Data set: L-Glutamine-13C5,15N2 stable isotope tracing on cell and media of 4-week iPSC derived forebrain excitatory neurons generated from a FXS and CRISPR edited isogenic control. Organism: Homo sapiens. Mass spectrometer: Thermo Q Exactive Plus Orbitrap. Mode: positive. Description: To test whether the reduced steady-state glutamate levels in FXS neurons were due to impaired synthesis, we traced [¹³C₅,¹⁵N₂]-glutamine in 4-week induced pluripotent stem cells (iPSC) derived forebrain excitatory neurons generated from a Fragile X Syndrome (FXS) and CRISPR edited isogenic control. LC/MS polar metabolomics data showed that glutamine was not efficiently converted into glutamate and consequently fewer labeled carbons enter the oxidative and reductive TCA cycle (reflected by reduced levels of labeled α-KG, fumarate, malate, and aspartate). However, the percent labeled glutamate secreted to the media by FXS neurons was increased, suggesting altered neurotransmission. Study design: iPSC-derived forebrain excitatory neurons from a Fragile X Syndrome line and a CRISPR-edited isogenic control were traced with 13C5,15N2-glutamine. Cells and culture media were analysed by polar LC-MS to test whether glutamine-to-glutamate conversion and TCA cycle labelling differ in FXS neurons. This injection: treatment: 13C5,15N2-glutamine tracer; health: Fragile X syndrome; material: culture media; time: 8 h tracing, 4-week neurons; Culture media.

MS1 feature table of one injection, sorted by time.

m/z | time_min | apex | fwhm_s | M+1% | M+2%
213.094 | 12.01 | 3.6e4 | 7 | - | -
183.975 | 12.03 | 1.7e5 | 87 | - | -
329.218 | 12.03 | 9.0e4 | 17 | - | -
121.076 | 12.03 | 6.6e4 | 165 | - | -
292.142 | 12.03 | 5.9e4 | 139 | - | -
201.160 | 12.03 | 5.2e4 | 103 | - | -
168.069 | 12.03 | 5.2e4 | 23 | - | -
167.107 | 12.03 | 5.2e4 | 35 | - | -
126.077 | 12.03 | 4.5e4 | 25 | - | -
112.089 | 12.03 | 4.0e4 | 12 | - | -
200.201 | 12.03 | 3.7e4 | 7 | - | -
128.954 | 12.05 | 5.0e5 | 22 | - | -
203.007 | 12.05 | 3.6e5 | 87 | 15 | -
139.075 | 12.05 | 2.4e5 | 20 | - | -
220.925 | 12.05 | 2.2e5 | 75 | - | -
206.139 | 12.05 | 1.6e5 | 243 | - | -
242.907 | 12.05 | 9.9e4 | 46 | - | -
160.097 | 12.05 | 8.7e4 | 77 | - | -
280.162 | 12.05 | 7.6e4 | 68 | - | -
120.973 | 12.05 | 6.9e4 | 38 | - | -
286.310 | 12.05 | 6.5e4 | 150 | - | -
221.017 | 12.05 | 5.6e4 | 20 | - | -
115.070 | 12.05 | 5.2e4 | 22 | - | -
135.081 | 12.05 | 4.9e4 | 40 | - | -
259.957 | 12.05 | 4.9e4 | 75 | - | -
171.077 | 12.05 | 4.2e4 | 20 | - | -
137.065 | 12.08 | 5.6e5 | 12 | - | -
98.072 | 12.08 | 5.2e5 | 12 | - | -
137.075 | 12.08 | 4.6e5 | 20 | - | -
160.076 | 12.08 | 4.2e5 | 42 | 16 | -
137.059 | 12.08 | 2.2e5 | 16 | - | -
137.063 | 12.08 | 2.2e5 | 20 | - | -
201.973 | 12.08 | 1.8e5 | 78 | - | -
144.927 | 12.08 | 1.1e5 | 52 | - | -
137.084 | 12.08 | 1.0e5 | 12 | - | -
303.921 | 12.08 | 1.0e5 | 71 | - | -
436.342 | 12.08 | 8.9e4 | 169 | - | -
222.921 | 12.08 | 8.1e4 | 53 | - | -
170.093 | 12.08 | 7.0e4 | 113 | - | -
268.212 | 12.08 | 6.8e4 | 26 | - | -
115.051 | 12.08 | 6.6e4 | 336 | - | -
178.098 | 12.08 | 6.2e4 | 103 | - | -
193.108 | 12.08 | 5.6e4 | 84 | - | -
151.035 | 12.08 | 3.5e4 | 27 | - | -
146.165 | 12.10 | 7.7e5 | 55 | - | -
138.068 | 12.10 | 7.0e5 | 13 | - | -
94.066 | 12.10 | 4.1e5 | 23 | - | -
255.097 | 12.10 | 1.4e5 | 26 | - | -
164.082 | 12.10 | 1.0e5 | 103 | - | -
237.196 | 12.10 | 7.1e4 | 48 | - | -
263.146 | 12.10 | 6.6e4 | 97 | - | -
280.984 | 12.10 | 6.1e4 | 64 | - | -
84.064 | 12.10 | 6.1e4 | 20 | - | -
164.093 | 12.10 | 5.8e4 | 126 | - | -
198.149 | 12.10 | 5.3e4 | 12 | - | -
238.180 | 12.10 | 5.3e4 | 36 | - | -
143.118 | 12.10 | 4.8e4 | 49 | - | -
383.217 | 12.10 | 4.8e4 | 143 | - | -
198.113 | 12.13 | 1.2e5 | 51 | - | -
302.196 | 12.13 | 7.3e4 | 129 | - | -
186.961 | 12.13 | 6.9e4 | 292 | - | -
197.129 | 12.13 | 6.5e4 | 145 | - | -
244.033 | 12.13 | 6.0e4 | 79 | - | -
144.077 | 12.13 | 5.7e4 | 103 | - | -
119.061 | 12.13 | 5.2e4 | 33 | - | -
182.118 | 12.13 | 4.7e4 | 12 | - | -
93.057 | 12.15 | 8.5e4 | 22 | - | -
186.912 | 12.15 | 7.8e4 | 58 | - | -
198.128 | 12.15 | 6.0e4 | 92 | - | -
212.165 | 12.15 | 5.8e4 | 23 | - | -
178.036 | 12.15 | 4.5e4 | 14 | - | -
132.150 | 12.15 | 4.5e4 | 22 | - | -
137.082 | 12.17 | 2.2e5 | 14 | - | -
301.147 | 12.17 | 1.0e5 | 35 | - | -
133.076 | 12.17 | 8.7e4 | 33 | - | -
212.212 | 12.17 | 6.1e4 | 111 | - | -
191.180 | 12.17 | 5.7e4 | 40 | - | -
284.961 | 12.17 | 5.5e4 | 101 | - | -
185.165 | 12.17 | 5.2e4 | 22 | - | -
111.094 | 12.17 | 5.1e4 | 12 | - | -
186.944 | 12.20 | 7.9e4 | 38 | - | -
186.197 | 12.20 | 6.2e4 | 19 | - | -
126.103 | 12.20 | 6.1e4 | 81 | - | -
216.123 | 12.20 | 6.1e4 | 132 | - | -
123.081 | 12.20 | 5.5e4 | 10 | - | -
221.074 | 12.20 | 5.4e4 | 7 | - | -
117.139 | 12.20 | 4.7e4 | 10 | - | -
196.170 | 12.20 | 3.7e4 | 12 | - | -
325.160 | 12.22 | 2.0e5 | 25 | - | -
122.007 | 12.22 | 1.0e5 | 75 | - | -
208.170 | 12.22 | 8.2e4 | 53 | - | -
88.096 | 12.22 | 6.7e4 | 294 | - | -
167.118 | 12.22 | 6.1e4 | 227 | - | -
347.142 | 12.22 | 5.2e4 | 12 | - | -
105.034 | 12.22 | 5.1e4 | 13 | - | -
232.169 | 12.22 | 3.8e4 | 22 | - | -
131.086 | 12.25 | 2.4e5 | 218 | - | -
186.124 | 12.25 | 8.4e4 | 48 | - | -
234.134 | 12.25 | 8.1e4 | 25 | - | -
215.139 | 12.25 | 7.6e4 | 22 | - | -
